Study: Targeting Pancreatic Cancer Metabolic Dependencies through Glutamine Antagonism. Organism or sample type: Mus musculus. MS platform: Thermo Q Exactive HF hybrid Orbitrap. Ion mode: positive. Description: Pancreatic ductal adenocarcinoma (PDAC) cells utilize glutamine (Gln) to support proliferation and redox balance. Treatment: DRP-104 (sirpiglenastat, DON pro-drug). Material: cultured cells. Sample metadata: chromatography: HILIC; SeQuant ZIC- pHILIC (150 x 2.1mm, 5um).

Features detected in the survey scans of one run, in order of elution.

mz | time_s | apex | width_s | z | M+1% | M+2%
421.3343 | 263 | 3.9e4 | 11 | - | - | -
78.0362 | 265 | 2.6e5 | 12 | - | - | -
78.0019 | 265 | 1.2e5 | 11 | - | - | -
78.0382 | 265 | 1.1e5 | 11 | - | - | -
121.9228 | 265 | 1.1e5 | 16 | - | - | -
122.6401 | 265 | 1.0e5 | 10 | - | - | -
105.0449 | 265 | 9.1e4 | 25 | - | - | -
123.4729 | 265 | 9.0e4 | 23 | - | - | -
78.0299 | 265 | 8.7e4 | 16 | - | - | -
122.8304 | 265 | 6.6e4 | 18 | - | - | -
78.0170 | 265 | 6.1e4 | 17 | - | - | -
121.9452 | 265 | 5.9e4 | 26 | - | - | -
121.8904 | 266 | 2.6e5 | 7 | - | - | -
78.0126 | 266 | 2.2e5 | 7 | - | - | -
121.9110 | 266 | 1.2e5 | 14 | - | - | -
146.0598 | 266 | 1.1e5 | 38 | - | - | -
487.6547 | 266 | 1.0e5 | 7 | - | - | -
121.9578 | 266 | 9.8e4 | 11 | - | - | -
121.8689 | 266 | 9.6e4 | 14 | - | - | -
78.0473 | 266 | 9.5e4 | 17 | - | - | -
121.9189 | 266 | 9.2e4 | 17 | - | - | -
121.9207 | 266 | 8.5e4 | 25 | - | - | -
78.0395 | 266 | 8.4e4 | 11 | - | - | -
722.5945 | 266 | 7.6e4 | 84 | - | - | -
121.9265 | 266 | 7.0e4 | 26 | - | - | -
216.7369 | 266 | 4.6e4 | 16 | - | - | -
77.9900 | 266 | 4.6e4 | 16 | - | - | -
78.0424 | 266 | 3.9e4 | 17 | - | - | -
77.9973 | 266 | 3.8e4 | 23 | - | - | -
78.0704 | 266 | 3.7e4 | 24 | - | - | -
93.7754 | 266 | 3.6e4 | 17 | - | - | -
78.0133 | 268 | 2.6e5 | 8 | - | - | -
78.0252 | 268 | 1.9e5 | 21 | - | - | -
123.0697 | 268 | 1.6e5 | 13 | - | - | -
787.6652 | 268 | 1.5e5 | 105 | - | - | -
78.0022 | 268 | 1.1e5 | 13 | - | - | -
369.1546 | 268 | 6.8e4 | 22 | - | - | -
77.9910 | 268 | 6.2e4 | 17 | - | - | -
226.0029 | 268 | 6.0e4 | 17 | - | - | -
515.4113 | 268 | 4.9e4 | 107 | - | - | -
87.2765 | 268 | 4.3e4 | 10 | - | - | -
78.0594 | 268 | 4.0e4 | 19 | - | - | -
78.0364 | 269 | 2.9e5 | 7 | - | - | -
121.8918 | 269 | 2.9e5 | 20 | - | - | -
121.9142 | 269 | 2.8e5 | 13 | - | - | -
122.7594 | 269 | 2.6e5 | 20 | 3 | 33 | -
78.0340 | 269 | 1.5e5 | 8 | - | - | -
123.0747 | 269 | 1.4e5 | 16 | - | - | -
121.9197 | 269 | 1.3e5 | 7 | - | - | -
237.9106 | 269 | 1.1e5 | 20 | - | - | -
78.0487 | 269 | 1.0e5 | 13 | - | - | -
78.0166 | 269 | 9.2e4 | 13 | - | - | -
121.8865 | 269 | 9.0e4 | 20 | - | - | -
121.9089 | 269 | 8.8e4 | 17 | - | - | -
170.0598 | 269 | 8.1e4 | 31 | - | - | -
736.5733 | 269 | 6.5e4 | 71 | - | - | -
487.4845 | 269 | 6.0e4 | 19 | - | - | -
122.0474 | 269 | 5.9e4 | 18 | - | - | -
820.6174 | 269 | 5.3e4 | 19 | - | - | -
166.0861 | 269 | 4.8e4 | 41 | - | - | -
87.2753 | 269 | 4.2e4 | 24 | - | - | -
77.9796 | 269 | 4.0e4 | 32 | - | - | -
120.0809 | 269 | 3.7e4 | 24 | - | - | -
123.0052 | 270 | 2.9e5 | 5 | - | - | -
123.3523 | 270 | 2.1e5 | 20 | - | - | -
164.0816 | 270 | 1.8e5 | 20 | - | - | -
802.6656 | 270 | 9.6e4 | 16 | - | - | -
78.0303 | 270 | 7.7e4 | 22 | - | - | -
121.8976 | 270 | 5.4e4 | 13 | - | - | -
78.0303 | 270 | 5.3e4 | 26 | - | - | -
78.0416 | 270 | 5.3e4 | 19 | - | - | -
761.6211 | 270 | 5.0e4 | 14 | - | - | -
249.1133 | 270 | 4.8e4 | 11 | - | - | -
759.6344 | 270 | 4.2e4 | 32 | - | - | -
185.0765 | 270 | 4.1e4 | 58 | - | - | -
122.7326 | 272 | 2.8e5 | 12 | - | - | -
121.8929 | 272 | 2.7e5 | 8 | - | - | -
78.0369 | 272 | 2.4e5 | 4 | - | - | -
123.3793 | 272 | 2.4e5 | 12 | - | - | -
121.9147 | 272 | 2.3e5 | 5 | - | - | -
78.0254 | 272 | 2.0e5 | 15 | - | - | -
487.6645 | 272 | 1.7e5 | 28 | - | - | -
121.9165 | 272 | 1.6e5 | 16 | - | - | -
123.0763 | 272 | 1.5e5 | 12 | - | - | -
78.0028 | 272 | 1.2e5 | 14 | - | - | -
121.9590 | 272 | 1.0e5 | 22 | - | - | -
78.0481 | 272 | 9.7e4 | 13 | - | - | -
212.0399 | 272 | 7.3e4 | 9 | - | - | -
131.0684 | 272 | 6.7e4 | 16 | - | - | -
842.6608 | 272 | 6.6e4 | 63 | - | - | -
91.0295 | 272 | 6.6e4 | 200 | - | - | -
705.5863 | 272 | 6.0e4 | 35 | - | - | -
125.0709 | 272 | 6.0e4 | 11 | - | - | -
248.1048 | 272 | 5.5e4 | 15 | - | - | -
121.9278 | 272 | 5.4e4 | 21 | - | - | -
93.7746 | 272 | 4.8e4 | 25 | - | - | -
147.0551 | 272 | 4.1e4 | 15 | - | - | -
123.0411 | 273 | 1.4e5 | 9 | - | - | -
168.0897 | 273 | 6.2e4 | 13 | - | - | -
791.6238 | 273 | 5.9e4 | 22 | - | - | -
